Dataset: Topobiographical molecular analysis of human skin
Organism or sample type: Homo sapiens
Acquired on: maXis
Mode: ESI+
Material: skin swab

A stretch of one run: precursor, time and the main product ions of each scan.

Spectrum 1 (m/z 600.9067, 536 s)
115.1110 339
173.1517 442
174.1591 161
185.1311 191
231.1914 342
232.1923 194
233.1734 275
243.1722 248
272.6973 218
289.2357 194
298.7389 298
301.2163 349
311.2207 164
327.7569 178
328.2586 164
330.2370 191
365.1337 999
369.2595 174
405.3210 218
597.9534 469
598.4575 700
598.9583 329

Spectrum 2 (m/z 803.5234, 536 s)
112.0854 192
133.0819 58
141.1125 999
141.1500 53
142.1147 79
255.1794 53
262.1016 58
264.1721 55
283.2639 153
299.9414 53
383.1335 60
439.2056 164
478.4655 53
495.2632 150
496.2733 53
497.2684 58
507.2668 67
551.3456 55
733.5052 178
734.5143 113
735.5032 109
800.0767 55

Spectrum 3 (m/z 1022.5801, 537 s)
105.0334 22
163.0723 28
343.1482 25
365.1337 999
366.1364 151
383.1360 44
439.2008 118
440.2078 28
441.2145 28
495.2638 313
496.2705 133
497.2686 35
551.3288 119
552.3257 69
607.3795 21
663.4526 284
664.4523 142
665.4570 40
680.4745 28
685.4362 135
686.4406 32

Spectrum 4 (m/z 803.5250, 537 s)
98.0725 72
112.0850 164
135.1171 48
141.1125 999
142.1196 144
233.1667 52
283.2548 115
284.2716 54
334.7506 50
337.1065 85
365.1311 50
383.1334 63
440.2140 55
495.2626 140
551.3148 52
640.5548 54
733.5121 203
734.5093 163
735.5319 57
765.5904 55
774.5367 54
799.6190 66

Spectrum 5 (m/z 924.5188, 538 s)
247.9296 80
250.9095 41
261.1077 548
262.1117 118
267.1520 84
309.2778 125
321.9257 95
454.9284 43
543.9753 52
545.9516 66
565.9600 101
566.9817 52
677.9758 83
685.4330 129
686.4326 69
687.4379 61
789.9917 121
791.0085 48
921.4178 57
922.0071 999
922.7496 57
923.0107 180

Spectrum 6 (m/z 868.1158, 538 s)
115.1107 819
117.0909 786
169.0926 377
173.1531 999
231.1915 770
232.1946 377
255.2323 426
267.1697 426
289.2509 426
298.2979 410
307.2368 377
325.2056 377
337.1010 770
365.1350 933
429.2852 557
438.3264 377
575.4361 393
605.4634 671
682.1890 459
690.6220 393
864.1022 393
865.6623 459

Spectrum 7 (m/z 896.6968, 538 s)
123.0802 98
185.1331 114
186.0649 87
210.1558 79
216.9191 87
227.1928 79
233.0743 409
234.0779 79
282.2271 102
283.2630 999
284.2654 242
361.2189 98
425.1899 98
443.8297 144
457.3298 83
685.4226 95
685.4800 102
686.4448 87
863.6113 83
881.5527 87
893.5825 125
894.7564 462

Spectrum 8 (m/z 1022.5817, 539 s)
163.0729 41
343.1528 46
355.2941 21
365.1342 999
366.1378 161
383.1372 31
439.1989 202
440.2075 28
441.2083 23
495.2640 368
496.2670 125
497.2731 20
551.3250 95
552.3329 42
607.3926 49
608.3879 23
663.4520 315
664.4542 153
665.4571 33
680.4669 37
685.4350 168
686.4335 43

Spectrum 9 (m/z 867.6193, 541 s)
101.0961 317
116.1126 282
117.0887 329
173.1546 999
175.1293 400
181.0791 282
231.1954 541
233.1703 693
255.2308 482
256.2352 282
289.2375 329
291.2204 341
309.2787 482
310.2807 376
337.1038 412
417.1889 317
424.3215 376
523.3376 729
524.3452 317
559.4483 306
860.6079 365
864.6945 353

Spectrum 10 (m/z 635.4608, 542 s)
115.1096 444
173.1490 365
215.1307 246
231.1964 365
283.2639 880
284.2703 230
331.2097 214
337.1045 563
338.1030 246
338.7345 222
365.1350 270
395.3638 238
614.5868 285
626.9716 999
627.4758 817
629.9482 365
632.5731 436
632.5864 611
633.4255 349
633.4716 388
633.5383 809
633.5871 309

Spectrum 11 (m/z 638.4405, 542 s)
173.1517 148
175.1311 152
205.1252 96
231.1947 130
233.1750 126
337.1051 181
338.1046 118
365.1394 130
366.1383 104
405.3031 137
625.5724 100
626.9719 267
627.4752 148
627.9901 107
629.4504 174
629.9493 115
633.8793 107
635.4881 999
635.5544 296
635.9878 552
636.4948 607
636.5464 174

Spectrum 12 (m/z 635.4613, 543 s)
115.1102 252
117.0897 182
164.0760 112
173.1521 345
174.1547 140
175.1278 137
231.1970 191
269.7145 156
270.2166 160
283.2615 252
337.1024 236
626.9708 999
627.4733 654
627.9720 131
628.4716 115
629.4482 112
629.9565 131
630.4601 169
632.5769 309
633.4308 233
633.4824 182
633.5408 156

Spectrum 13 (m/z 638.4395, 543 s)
115.1093 108
117.0900 131
141.1145 57
173.1504 164
231.1958 51
233.1698 78
298.7403 45
325.1978 57
337.1031 91
349.2654 55
365.1376 57
369.2596 45
618.4309 48
626.9744 197
627.4750 182
627.9719 105
629.4539 83
629.9577 75
635.4869 999
635.9888 669
636.4931 262
636.5554 71

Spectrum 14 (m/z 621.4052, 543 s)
91.0575 476
115.0757 428
115.1099 698
148.1144 349
183.2174 349
214.1577 412
230.1751 365
233.1741 349
261.1079 492
269.7070 349
291.2161 349
300.2307 365
307.2784 365
309.2713 555
342.2857 460
366.1452 444
412.4121 381
426.4327 365
619.3076 603
619.4061 999
619.4698 396
619.5107 428

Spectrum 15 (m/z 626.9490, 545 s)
115.1093 306
173.1526 999
175.1307 287
214.1611 195
231.1945 368
233.1717 276
243.1751 513
250.1968 256
269.7158 379
272.1981 253
281.2505 172
289.2332 256
298.7375 471
301.2189 253
309.2753 199
310.2202 168
327.7541 414
423.3621 333
623.8126 195
624.4985 168
624.7979 264
625.1339 222

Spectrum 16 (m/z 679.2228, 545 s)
157.1186 21
283.2605 56
284.2667 36
327.0769 63
337.1036 466
338.1062 78
339.1074 27
361.2304 23
365.1346 999
366.1385 142
367.1401 50
383.1407 44
439.2021 60
495.2637 36
663.4514 110
664.4556 44
676.4639 26
676.5662 24
676.6141 52
677.4781 24
677.6091 35

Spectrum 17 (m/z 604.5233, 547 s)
105.0683 85
121.1009 76
127.0734 76
227.1967 111
241.1991 70
255.2324 247
256.2372 92
261.1029 250
262.1131 120
263.1294 73
269.2442 559
270.2494 114
283.2646 139
291.1203 70
298.2841 70
327.2596 76
365.1342 999
366.1383 303
367.1478 98
381.1038 66
602.4381 104
602.4944 177

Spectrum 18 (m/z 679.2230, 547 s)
283.2612 68
284.2564 28
327.0732 22
337.1017 619
338.1068 119
339.1034 21
365.1333 999
366.1357 247
367.1403 44
659.5925 22
663.4514 34
664.4576 23
676.6038 71
677.4979 31
677.6064 35

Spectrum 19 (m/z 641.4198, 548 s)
115.1098 34
117.0887 24
173.1511 84
214.1519 33
231.1897 29
233.1744 21
243.1732 60
301.2133 43
365.1356 27
371.2321 22
411.3605 40
429.2838 27
629.4514 40
629.9520 78
630.4550 31
630.9475 22
637.9650 851
638.4668 999
638.5378 37
638.9683 504
639.4688 192
639.5629 24

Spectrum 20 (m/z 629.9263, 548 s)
113.0627 151
115.1107 573
117.0891 463
173.1525 999
175.1296 165
212.1779 151
214.1531 161
231.1926 474
233.1748 168
243.1736 381
269.7155 405
283.2625 639
298.7393 271
301.2134 168
301.7077 141
327.7544 161
411.3604 165
626.4818 148
626.9746 662
627.3433 144
627.4771 899
627.9735 357

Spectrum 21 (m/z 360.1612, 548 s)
105.0320 252
106.0353 28
163.0736 999
164.0760 113

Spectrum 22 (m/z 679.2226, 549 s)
283.2603 104
337.1024 431
338.1059 117
365.1339 999
366.1366 202
367.1406 55
664.4545 27
676.6066 42
677.5087 24
677.6079 30

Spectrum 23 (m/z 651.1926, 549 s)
256.2268 26
284.2680 29
337.1038 999
338.1043 198
339.1074 60
647.4331 24
648.4330 35
648.5129 24
648.5833 21
648.9374 40
649.5045 125

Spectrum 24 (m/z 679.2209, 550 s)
243.1482 28
283.2600 48
284.2705 31
285.2696 24
327.0782 34
335.1762 21
337.1023 497
338.1077 107
339.1120 31
365.1345 999
366.1367 320
367.1376 21
368.1362 24
663.4558 43
664.4529 30
676.5984 48
677.6129 36

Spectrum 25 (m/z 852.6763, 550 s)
123.9374 111
163.0793 137
173.1510 137
177.1040 102
187.1484 128
281.2455 162
283.2613 999
284.2617 286
289.2440 120
301.2237 107
356.7963 111
366.1324 102
446.1194 107
824.8690 111
838.1878 120
848.6292 115
848.7128 145
849.6031 149
849.7225 209
850.6210 145
850.7054 175
850.7563 154

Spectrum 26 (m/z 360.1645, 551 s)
105.0321 325
106.0344 49
163.0737 999
164.0769 121

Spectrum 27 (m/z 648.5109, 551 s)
117.0875 59
175.1356 61
255.2285 218
261.1060 51
269.2458 56
271.2470 40
283.2626 72
284.2629 45
299.2908 40
309.1999 43
313.3160 47
323.2939 59
337.0641 45
337.1024 999
338.1040 284
339.1028 45
407.3627 45
436.3719 47
510.8641 40
645.4720 45
645.9490 43
646.6014 74

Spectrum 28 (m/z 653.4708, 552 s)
117.1001 32
144.0846 29
177.1100 35
180.0931 31
183.1018 61
189.1693 33
197.1321 29
214.1608 36
239.0887 32
261.1081 35
273.1957 31
279.1959 53
328.7395 33
335.2237 33
335.9776 32
337.1031 999
338.1052 366
339.1095 71
365.1302 40
405.3192 35
638.6436 31
651.5456 57

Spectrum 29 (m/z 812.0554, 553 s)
85.0732 75
115.1128 95
173.1525 194
174.1611 92
177.0882 122
185.1332 81
227.2031 128
233.1723 83
267.0984 75
283.2600 510
284.2668 203
311.2436 83
365.1342 683
366.1347 95
424.3444 78
636.4352 81
801.6014 122
808.6910 758
809.6203 999
809.6753 340
810.1174 635
810.5337 83

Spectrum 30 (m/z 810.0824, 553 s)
115.1098 206
117.0888 97
173.1517 268
175.1311 93
185.1251 97
233.1759 148
273.2550 97
281.2447 93
283.2616 999
284.2620 237
285.2662 124
289.2386 93
337.0938 89
365.1344 859
366.1399 218
492.3907 101
503.0981 117
628.0817 105
774.6668 97
807.2522 93
807.5623 202
807.6010 144

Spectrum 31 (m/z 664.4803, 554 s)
142.0776 232
173.1501 572
233.1727 311
269.2420 449
283.2603 239
325.1959 261
335.2894 203
361.3060 195
365.1328 919
366.1447 420
496.2653 340
655.9927 203
656.5015 304
656.9717 195
657.5046 210
661.4890 543
661.5334 999
661.5804 224
661.6248 369
662.0008 224
662.4942 347
662.5425 521

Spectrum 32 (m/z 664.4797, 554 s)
117.0901 198
173.1538 225
214.1463 165
233.1674 209
269.2456 603
270.2464 236
297.2722 192
311.2870 176
325.1928 247
337.0974 269
353.0743 198
365.1309 999
395.3719 187
427.3135 176
655.9922 230
656.4976 181
656.8237 247
658.9785 198
661.4716 368
661.5335 252
662.5524 176
662.5896 176

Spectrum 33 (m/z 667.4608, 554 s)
115.1078 98
117.0895 83
173.1510 155
185.1332 79
231.1964 55
283.2585 55
308.2483 83
325.1925 136
365.1308 226
366.1338 175
496.2739 72
655.9921 158
656.4822 128
657.0063 141
658.4450 77
658.9681 83
659.4861 60
663.5471 147
664.5084 999
665.0092 699
665.5099 369
665.5545 294

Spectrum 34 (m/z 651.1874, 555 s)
111.0802 41
149.0913 46
163.1428 44
183.0991 41
231.1990 46
233.1692 63
272.1977 46
283.2568 61
307.1497 80
323.2896 41
329.2083 41
336.1125 43
337.1030 999
338.1054 331
339.1054 55
361.2337 73
615.4992 43
634.6005 48
644.0059 41
647.5479 75
648.5450 75
649.5391 135

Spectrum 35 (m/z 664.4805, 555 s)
115.0708 212
115.1094 631
117.0911 537
173.1543 575
175.1328 231
233.1710 381
269.2423 481
298.7406 262
325.1939 487
337.1025 212
347.2844 237
365.1346 812
366.1374 500
655.9932 999
656.4965 618
657.0007 362
657.4933 287
660.6174 225
661.4797 456
661.5312 387
662.4748 450
662.5907 575

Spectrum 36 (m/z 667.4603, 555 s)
115.0737 50
115.1113 57
117.0879 53
173.1503 124
174.1589 86
233.1677 69
269.7180 60
272.1977 55
327.7622 65
365.1324 95
366.1360 53
387.2702 56
415.3228 57
655.9959 116
656.4876 106
656.9948 59
658.4681 105
658.9717 86
664.1528 76
664.5106 999
665.0097 755
665.5139 365

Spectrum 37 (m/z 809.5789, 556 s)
115.1093 165
117.0888 153
119.0834 69
173.1511 181
174.1557 84
231.1920 114
233.1718 127
283.2624 999
284.2639 257
291.2109 107
355.1872 71
365.1356 450
366.1400 173
367.1325 102
371.2349 76
521.4634 69
805.5603 81
806.3052 84
806.6060 122
807.5739 92
807.6443 79
808.0315 114

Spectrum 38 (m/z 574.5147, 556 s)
95.0755 95
107.0832 103
177.0935 128
225.1835 111
227.1982 248
255.2277 479
256.2374 145
259.0881 95
265.2073 128
269.2430 355
283.2597 999
284.2659 417
285.2849 95
337.1035 855
338.1009 182
365.1346 210
366.1334 95
375.3197 99
557.5070 289
558.5217 153
571.3835 111
572.9018 95

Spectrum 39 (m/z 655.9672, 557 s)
115.1112 338
117.0888 251
159.1345 437
173.1528 999
175.1290 338
214.1516 331
231.1930 609
269.7207 338
298.7369 609
301.2132 298
301.7162 338
309.2734 927
310.2843 351
327.7632 768
330.2397 298
337.1012 463
338.1039 595
347.2833 390
385.8068 463
411.3591 490
589.4714 278
653.5262 556

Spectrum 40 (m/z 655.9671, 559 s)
115.1103 405
173.1519 999
174.1577 225
175.1307 231
214.1527 186
231.1936 636
233.1726 222
243.1720 292
269.7154 206
270.2157 206
272.1975 238
283.2641 199
289.2344 263
298.7393 344
301.2156 273
309.2781 581
310.2835 180
337.0996 366
338.1075 389
357.2811 199
401.2260 177
653.5146 263

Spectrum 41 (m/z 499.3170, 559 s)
175.0154 707
175.1358 536
226.2051 487
255.1130 463
257.2418 561
261.1147 999
283.1838 536
284.1745 536
315.0256 512
315.1671 609
323.3405 561
365.1306 317
382.3238 536
387.8600 487
465.4139 585
467.4252 512
483.4065 463
484.4065 487
496.4908 780
497.2866 463

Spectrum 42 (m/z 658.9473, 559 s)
115.1104 350
117.0907 285
173.1516 710
174.1548 184
231.1917 323
233.1745 320
269.2470 370
269.7149 235
272.1917 153
289.2309 177
291.2165 163
298.7379 517
299.2409 217
301.7190 166
307.2571 265
309.2758 394
327.7601 313
356.7788 224
655.9963 999
656.4938 408
656.5919 190
657.0010 350

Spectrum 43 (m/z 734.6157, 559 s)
107.9656 150
109.1007 183
149.0938 189
173.1550 150
175.1411 150
181.1299 150
233.0839 163
255.2303 999
256.2316 307
257.2386 157
261.1006 333
283.2606 411
299.2363 163
311.2876 242
346.9956 157
421.3126 157
589.4866 183
670.9830 176
703.4930 157
731.5275 176
732.5222 183
732.5759 235

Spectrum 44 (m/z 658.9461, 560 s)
101.0945 170
115.1110 383
117.0901 373
173.1515 632
193.1422 147
231.1920 380
233.1735 259
243.1714 249
267.2285 187
269.2452 233
269.7161 164
270.2193 177
270.2529 151
298.7388 295
299.2356 206
301.2136 265
309.2770 563
365.1333 157
655.9965 622
656.4956 999
656.5847 318
657.0016 380

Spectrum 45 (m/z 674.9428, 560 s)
178.1162 25
183.8829 24
239.1607 28
241.2115 30
242.2161 42
243.0984 25
265.1458 26
269.2437 32
280.1802 27
281.2461 26
283.2620 348
284.2642 51
337.1024 381
338.1029 27
365.1339 999
666.4583 38
670.9755 95
671.3898 41
671.4619 34
671.9612 40
672.4800 30
672.6016 39

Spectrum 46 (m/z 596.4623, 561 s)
107.0493 81
107.0832 142
123.0793 129
125.0960 84
131.0872 91
133.1049 87
185.1304 91
195.0941 230
252.1681 81
259.1748 84
277.1761 207
279.1905 84
283.2601 120
295.1895 663
296.1922 142
297.2447 103
411.3604 999
412.3639 116
541.3139 84
593.5080 252
594.4274 110
594.5016 298

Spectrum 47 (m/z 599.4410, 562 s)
95.0847 48
107.0448 27
111.0865 29
145.0992 42
151.1031 31
177.1186 40
201.1440 26
205.1053 27
233.1850 26
255.2271 71
261.1118 53
269.2442 50
277.1808 58
295.1876 109
296.1918 78
301.1547 41
317.1711 46
365.1355 166
411.3599 999
412.3640 290
413.3640 71
415.2010 27

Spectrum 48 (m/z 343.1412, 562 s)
105.0314 402
106.0386 55
107.9654 68
115.0502 60
133.0865 60
163.0737 999
164.0762 123
223.1295 57
235.2156 63
251.1683 52
261.1070 77
272.0467 55
309.2076 49
327.0785 55
340.3117 55
341.2656 63

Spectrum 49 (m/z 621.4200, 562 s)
104.0640 296
107.0708 296
112.0819 284
113.1284 296
193.0528 284
214.1512 814
215.1425 345
225.1536 284
227.1979 999
228.2031 284
232.1794 321
241.2237 358
269.2437 456
272.1946 296
277.1698 333
301.1650 284
365.1414 469
504.8651 321
564.3773 333
588.5309 321
618.4763 382
619.5255 900

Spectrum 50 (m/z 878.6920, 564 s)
109.0591 86
109.1006 86
119.0841 86
139.1096 75
213.1814 86
215.1628 83
269.2459 129
271.2636 79
309.2757 999
310.2796 205
327.7561 79
358.1722 86
362.9137 83
365.1317 187
383.3388 83
533.4465 122
824.6751 83
875.0823 83
875.5837 144
875.6239 144
876.5707 147
876.6209 90

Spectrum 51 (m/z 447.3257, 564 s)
141.1621 36
142.1652 43
149.0211 999
150.0228 72
152.0407 50
157.9137 34
167.0321 367
168.0384 36
185.1170 34
192.1865 36
226.9412 36
249.2187 36
265.2495 38
267.1405 41
292.2512 33
307.1913 43
309.2754 36
365.1341 215
433.1991 33
444.3619 53
445.2761 62
445.3382 36

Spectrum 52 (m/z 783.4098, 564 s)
133.0889 35
205.0826 35
219.1385 38
269.7399 38
309.2824 39
318.2271 38
329.2337 41
331.2063 36
337.1030 999
337.2069 36
338.1050 154
339.1154 75
348.7644 44
356.7703 42
365.1281 77
389.2511 36
423.3063 35
503.2986 52
532.8869 36
595.4147 65
780.6519 35
781.6176 74

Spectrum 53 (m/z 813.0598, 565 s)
115.1105 88
173.1525 232
175.1306 75
185.1305 32
231.1952 85
232.1996 32
233.1749 80
283.2619 94
284.2648 81
365.1337 999
366.1377 238
367.1367 80
369.2562 52
469.3242 48
801.6012 41
809.6162 657
809.6833 158
810.1158 847
810.2067 33
810.6153 532
810.6865 34
811.1178 269

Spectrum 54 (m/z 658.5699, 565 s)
99.0396 151
173.1488 98
175.1357 94
185.1412 102
214.1490 90
267.2296 238
269.2468 147
271.2668 102
281.2442 339
307.2646 143
309.2752 999
310.2808 155
365.1233 90
401.2296 98
407.3714 113
457.3423 128
459.3694 158
503.3250 102
641.5667 151
642.5665 140
656.4914 230
656.5876 185

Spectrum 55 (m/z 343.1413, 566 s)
105.0329 307
106.0345 61
141.1121 28
162.9827 46
163.0733 999
163.1055 34
164.0786 171
165.0826 45
170.9537 39
193.0913 30
205.1122 28
230.1056 28
273.1757 36
301.1303 28
306.1779 28
307.2295 36
309.2044 31
327.0666 24
327.1945 36
341.2587 69
341.3419 57

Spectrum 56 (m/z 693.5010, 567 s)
107.9653 289
115.1096 554
117.0899 469
173.1532 951
175.1286 289
203.1803 325
205.0937 289
205.1193 433
231.1963 313
255.2291 831
288.1696 313
297.2826 325
309.2795 457
352.2739 289
365.1327 506
381.1042 795
684.9974 674
685.5105 999
690.5296 674
691.4675 433
691.5158 638
691.6254 385

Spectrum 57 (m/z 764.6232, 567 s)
108.0832 74
119.0854 74
121.1051 71
127.0711 71
172.1228 74
231.1926 74
255.2205 65
279.1923 74
283.2627 999
284.2627 139
291.2191 71
308.1920 68
339.1039 65
356.7885 77
365.1308 150
393.2775 77
439.2630 77
545.4008 106
612.9165 74
761.8478 71
762.6053 91
762.6804 186

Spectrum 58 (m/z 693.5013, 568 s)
115.1106 342
117.0889 422
173.1511 668
175.1282 395
231.1913 347
255.2270 470
256.2316 208
269.7156 230
277.2126 214
283.2551 240
309.2762 283
353.0784 246
365.1367 267
381.1073 240
685.0187 999
685.5180 523
690.5259 176
690.6141 315
691.0093 187
691.4510 208
691.5182 289
691.5694 331

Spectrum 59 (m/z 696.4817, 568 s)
115.1096 59
117.0884 81
173.1497 140
214.1625 45
231.1928 69
233.1720 66
283.2579 56
291.2118 61
309.2742 171
337.1017 49
363.2506 45
379.1402 51
381.1105 77
685.0149 84
685.5253 97
686.5175 73
687.5029 54
693.4395 46
693.5303 999
694.0315 655
694.5337 366
694.8614 51

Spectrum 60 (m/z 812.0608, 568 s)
115.1105 112
117.0878 41
159.1361 45
173.1520 234
231.1953 75
232.1998 61
233.1755 97
283.2601 367
284.2645 105
289.2358 43
365.1349 56
366.1323 43
371.2369 87
473.3615 57
561.4022 43
775.5709 44
801.0970 79
804.0893 48
808.6844 220
809.6127 999
809.6841 193
810.1158 997
